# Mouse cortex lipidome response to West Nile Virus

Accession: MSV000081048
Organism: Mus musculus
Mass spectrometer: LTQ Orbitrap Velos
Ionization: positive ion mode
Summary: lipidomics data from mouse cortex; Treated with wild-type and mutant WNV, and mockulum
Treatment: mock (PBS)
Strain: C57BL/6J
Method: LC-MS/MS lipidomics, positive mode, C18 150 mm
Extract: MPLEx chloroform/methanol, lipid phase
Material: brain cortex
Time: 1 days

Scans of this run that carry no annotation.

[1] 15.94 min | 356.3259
103.0068 6
111.0584 6
128.9128 5
151.0841 5
176.1192 5
177.1858 12
193.1799 8
195.1762 10
210.1460 5
237.1257 7
265.2556 7
271.2118 9
274.1753 5
279.3031 5
281.2898 6
290.1797 5
293.2378 11
297.3628 19
298.2406 6
300.3142 9
310.0972 5
311.2192 82
312.1863 5
314.2718 5
320.3173 100
326.0089 4
338.3385 61
339.3414 65

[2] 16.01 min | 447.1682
141.0426 4
159.0532 4
177.0365 4
215.0812 11
223.0872 14
241.0291 6
259.0382 20
271.1732 10
279.0729 23
289.0984 6
335.0636 63
391.1060 100
392.2216 3
428.4311 3
429.3361 7

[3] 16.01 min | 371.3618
101.0594 21
109.1009 3
111.0438 43
116.9677 27
128.9527 8
129.0541 32
147.0649 6
195.0355 100
215.0836 4
268.2633 4
268.9490 7
282.2768 3
285.0089 9

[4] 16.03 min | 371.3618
111.0644 3
129.0243 24
146.9602 27
195.0818 3
241.1196 37
259.2253 100
280.2273 11
295.1743 7
308.2665 20
325.2917 5
326.2511 26
329.0632 8
353.2432 24
354.9502 54

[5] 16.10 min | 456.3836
156.1364 100
157.0877 8
183.9959 6
223.1331 6
233.0142 8
235.0071 6
246.2799 4
248.1623 4
253.0217 3
301.0953 5
318.0590 5
326.9966 4
340.1016 4
356.1825 4
375.3470 7
383.3788 6
393.4726 13
397.0217 9
398.3286 3
399.1905 5
410.2350 3
411.2568 26
412.1211 10
438.2379 48
439.2773 52
447.7580 7

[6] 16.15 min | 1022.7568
92.9352 4
99.0804 10
115.0751 37
117.0907 100
138.1516 5
157.1231 7
160.8068 5
175.1325 33
185.9155 5
222.2518 5
233.1743 8
246.1005 6
266.8682 9
271.9225 4
289.9211 5
316.7648 6
453.6745 5
500.6068 4
516.6234 5
735.2217 5
815.4505 7
828.2293 5
842.5021 5

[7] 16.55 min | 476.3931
128.9535 27
133.0852 11
136.9989 18
155.0099 22
164.9300 16
184.0723 15
198.9736 100
208.9593 9
211.0316 9
220.9555 34
223.9810 9
280.8883 10
287.2224 11
301.0831 9
340.2975 14
341.2667 56
343.8583 11
399.4739 9
413.3301 16
437.2057 28
450.8036 10
458.2529 12
458.2911 11
459.2788 12

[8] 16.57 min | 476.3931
413.2917 100
431.2730 62
458.3085 9
459.3273 14

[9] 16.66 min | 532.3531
319.1083 4
375.1708 100
431.2334 81
487.2958 28
532.3530 4

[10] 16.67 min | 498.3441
104.1068 6
184.0729 100
185.0765 40
186.0772 31
498.3443 3

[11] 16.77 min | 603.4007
146.9815 42
313.2730 19
459.2470 100
518.3209 63

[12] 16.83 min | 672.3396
422.2390 9
437.2037 12
484.5467 9
485.5507 9
518.4051 32
520.3922 8
531.2654 10
540.1839 10
548.4973 9
552.5551 10
569.1662 33
573.5600 39
574.5039 50
578.4733 11
595.5131 11
600.1495 13
609.2909 8
611.3740 19
613.4628 29
615.8434 8
625.4617 12
626.3334 9
627.6328 31
629.2238 12
637.4052 11
654.3732 55
655.5023 100
663.3958 8

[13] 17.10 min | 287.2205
97.0049 3
177.0672 100

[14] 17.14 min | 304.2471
88.1066 12
96.0733 3
113.0750 22
117.0942 13
190.0829 4
199.1740 8
201.0732 6
204.1056 5
206.0075 7
208.1515 5
212.2208 9
215.1973 14
219.0966 17
227.2217 3
229.2644 23
241.1198 5
243.0721 6
245.0835 22
246.0820 7
258.2210 18
259.0236 17
262.2582 4
268.1797 15
276.2338 9
279.1575 5
286.0823 100
287.2259 47

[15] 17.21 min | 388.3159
163.1740 8
305.2670 3
325.3190 17
333.1111 4
343.2312 100
350.3466 4
353.3633 3
370.2960 10
371.3080 27

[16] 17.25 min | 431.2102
95.0256 3
98.9841 55
161.0722 3
208.9527 19
210.9497 9
225.0435 15
225.0671 6
281.1293 2
320.9186 4
337.1919 3
414.3353 2
431.2099 100

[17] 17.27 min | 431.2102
208.9167 8
210.9608 4
224.9735 20
318.8821 50
320.8849 100
337.2369 5
375.2536 6
396.3855 4
413.2794 6
414.2928 12

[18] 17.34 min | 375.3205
93.0912 8
97.1046 4
107.0439 23
109.0821 6
111.0342 9
117.0765 6
125.0257 25
134.9901 38
142.0545 14
152.0503 4
153.0166 16
155.0332 19
170.0282 18
171.1299 8
172.0728 55
173.1088 6
188.0449 100
216.0670 15
217.1335 14
284.3186 3
330.2976 3

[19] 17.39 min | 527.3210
135.0365 3
191.0742 49
386.2513 7
398.1475 47
454.1892 51
469.4770 5
484.2985 4
509.3763 17
510.2851 100

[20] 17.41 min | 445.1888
159.1216 4
215.0439 13
223.1087 6
241.1880 23
243.2151 3
271.1912 40
279.1603 12
333.1148 18
335.0994 77
353.1816 9
362.3162 3
389.0863 100
426.4174 4
427.3904 8
428.2926 15
429.1405 23

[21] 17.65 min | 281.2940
105.0330 4
149.1940 3
150.1817 8
155.1126 3
171.0954 4
197.1813 6
209.1386 3
217.1956 4
221.1823 10
222.8720 3
225.1993 6
227.1175 5
235.2906 5
245.1821 6
246.1697 35
249.2236 7
263.2627 64
264.2162 100

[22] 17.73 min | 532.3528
319.1089 4
375.1711 100
431.2336 83
487.2961 29
532.3519 5

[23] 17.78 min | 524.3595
104.1068 4
184.0729 100
185.0766 34
186.0773 25
506.3496 4
524.3612 6

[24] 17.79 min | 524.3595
183.9714 69
184.9565 28
185.9858 19
504.3480 5
506.3116 100

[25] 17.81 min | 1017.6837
104.1068 18
184.0729 100
478.3284 4
496.3389 24
522.3544 6

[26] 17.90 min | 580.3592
183.9966 100
439.3815 6
477.1235 9
522.3549 39
550.2346 20
562.4575 5
571.4833 6

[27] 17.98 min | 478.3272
419.2665 100
420.2448 29
421.2283 3
460.4579 4

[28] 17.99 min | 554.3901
413.2657 86
495.2769 3
496.3412 100
509.5208 4
536.3536 10
537.4816 6

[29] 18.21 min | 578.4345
279.0927 4
335.1316 3
433.1662 14
497.1598 3
518.3577 5
523.1155 7
549.1414 100
560.3398 4
561.5447 13
569.9676 59

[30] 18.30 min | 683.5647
172.0813 21
193.0530 10
198.1217 44
210.0236 21
212.1526 15
228.0311 13
256.1146 39
259.1642 11
269.1699 16
276.2652 31
280.2444 51
286.1052 14
292.1820 15
294.1579 90
296.2678 20
316.1623 12
328.2324 11
354.3321 32
369.3140 10
386.3007 22
498.4392 22
585.5896 17
607.5342 35
625.3063 100
627.2315 10
633.3669 16
665.3811 26
666.3585 15

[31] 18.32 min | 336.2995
90.1031 4
101.1136 11
165.9459 6
168.1983 5
171.9340 8
181.0742 10
182.0434 9
190.1675 7
203.1918 12
207.1573 4
209.0042 8
222.2303 6
223.1769 5
240.0900 8
241.9947 7
248.9979 10
250.8082 7
252.0967 7
262.2958 16
273.3101 26
277.1564 27
280.2646 10
290.2383 14
292.9088 16
300.3211 4
307.0393 6
318.1867 95
319.2681 100

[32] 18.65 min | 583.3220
155.0101 11
167.9792 13
341.3048 7
437.2028 63
498.2554 100
525.2742 3

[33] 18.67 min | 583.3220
341.2842 35
498.2612 22
565.3525 100

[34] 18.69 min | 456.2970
157.0142 3
184.0693 3
313.2730 34
314.2759 28
315.2791 100

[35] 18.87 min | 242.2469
97.0406 26
109.0440 25
144.0676 74
146.1117 30
169.0901 21
186.1552 21
196.2247 36
206.2003 25
208.0463 13
224.1447 100
225.0544 78

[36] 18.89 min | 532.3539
389.2942 4
391.3476 15
431.2041 23
487.2907 100
514.3418 4

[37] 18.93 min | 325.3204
107.0086 5
152.9933 4
178.0971 3
181.0992 8
205.0140 8
235.2518 9
247.1534 4
251.2168 5
253.1547 100
255.0250 4
257.0363 4
261.0229 6
263.3249 4
265.2449 24
267.2137 14
271.3116 12
280.0676 23
283.8901 4
289.0695 8
297.1021 10
307.1749 71
308.2903 38
309.9633 5

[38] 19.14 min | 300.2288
110.0444 2
111.0953 1
170.0486 3
198.1651 3
199.0158 3
200.1996 1
210.1761 2
215.2565 2
216.2518 2
229.9514 1
235.0871 2
238.1779 2
244.2332 4
254.3133 4
255.1928 5
282.1677 22
283.2300 12
300.2271 100

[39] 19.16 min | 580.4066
95.0853 4
109.1011 4
127.0380 3
147.1168 7
148.1199 4
163.0149 3
184.0729 100
273.1797 13
327.0352 3
391.0088 15
392.0131 9
439.3045 17
524.1069 6

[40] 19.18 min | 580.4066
184.0053 42
223.0945 4
267.1756 4
313.1041 4
327.0830 5
364.3936 4
391.0501 21
392.1026 10
420.3761 5
439.3078 100
440.0639 4
465.3643 10
466.1953 10
468.1101 14
498.2751 4
499.5179 4
517.2532 9
519.3726 3
520.3627 9
522.4008 93
523.1987 9
524.1539 55
525.1201 10
535.3079 58
545.3799 5
550.1381 6
562.2931 37
563.0765 9

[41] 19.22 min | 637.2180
184.0728 100
185.0763 21
581.2433 10

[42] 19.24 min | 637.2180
184.0740 32
233.1775 9
264.0137 23
278.1087 12
340.0315 18
370.1281 42
387.0344 24
418.0579 15
463.3181 20
504.3798 11
511.3545 15
535.2822 9
549.1616 19
550.4758 22
552.3987 9
573.5321 11
578.4047 13
580.5165 20
581.2849 100
584.8999 19
592.3776 21
593.0367 27
594.3411 18
595.3303 20
608.7204 46
609.3678 10
618.5488 19
619.7184 53

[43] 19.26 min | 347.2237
170.0544 12
206.0582 35
208.1599 4
264.1461 51
330.2257 100

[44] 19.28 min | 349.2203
170.0135 12
205.9710 3
207.0916 4
207.9966 35
265.0731 5
266.0917 43
331.1721 16
332.1705 100

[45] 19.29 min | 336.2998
111.0527 4
114.0259 5
138.1609 4
145.0093 4
161.1859 5
170.0450 5
177.0987 3
179.1808 7
221.0174 4
237.1194 7
247.2527 5
248.2644 5
265.1268 4
268.2765 9
276.0217 7
280.2720 8
292.2005 7
293.1579 18
295.1951 21
300.0759 11
301.3546 30
304.2603 6
318.3130 39
319.2589 100

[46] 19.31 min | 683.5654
172.1985 16
280.3470 16
286.3044 11
294.2839 45
316.3251 18
333.0272 11
336.2937 13
354.2766 25
386.2272 17
455.0526 16
464.4359 10
466.7330 11
498.4338 26
563.6631 13
582.2446 11
585.6490 17
589.4655 14
596.4728 23
607.4979 39
623.3674 26
624.6184 11
625.5649 100
627.3408 37
628.4919 16
638.3860 30
651.4424 11
653.4071 11
665.4348 48

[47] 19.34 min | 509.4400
95.0860 20
138.9088 18
142.1735 14
155.0097 100
172.1407 17
184.0730 81
187.7957 18
215.8062 15
223.0524 25
262.3204 20
321.0284 67
389.3059 20
453.2158 68
464.1044 20

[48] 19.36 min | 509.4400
230.0587 100
338.2143 7
421.3028 6
422.1979 19
433.3514 15
451.3165 7
453.2702 9
464.2909 9
477.3302 4
491.2604 24

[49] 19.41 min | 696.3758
307.1967 3
511.2763 8
524.4031 11
598.4622 4
635.6264 6
637.2855 4
639.3970 5
640.2927 7
651.3110 100
652.3342 4
653.4808 4
660.5753 3
677.3998 3
678.5038 11
679.3349 4

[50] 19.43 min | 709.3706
184.9793 9
449.2273 10
455.3225 10
480.2885 12
481.4356 27
509.5933 9
524.2322 10
529.1676 53
568.3647 12
573.6312 11
588.6993 11
589.4890 8
590.4930 14
592.6228 11
610.3536 15
611.4764 51
618.9838 9
645.7582 12
649.3645 17
650.5974 20
653.3083 10
663.3784 16
665.4215 28
667.2588 9
677.4237 22
690.4589 40
691.4611 100
692.7095 23

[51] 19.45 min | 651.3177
203.1303 3
219.1160 37
341.3468 6
595.2808 100
633.1478 7
634.3541 3
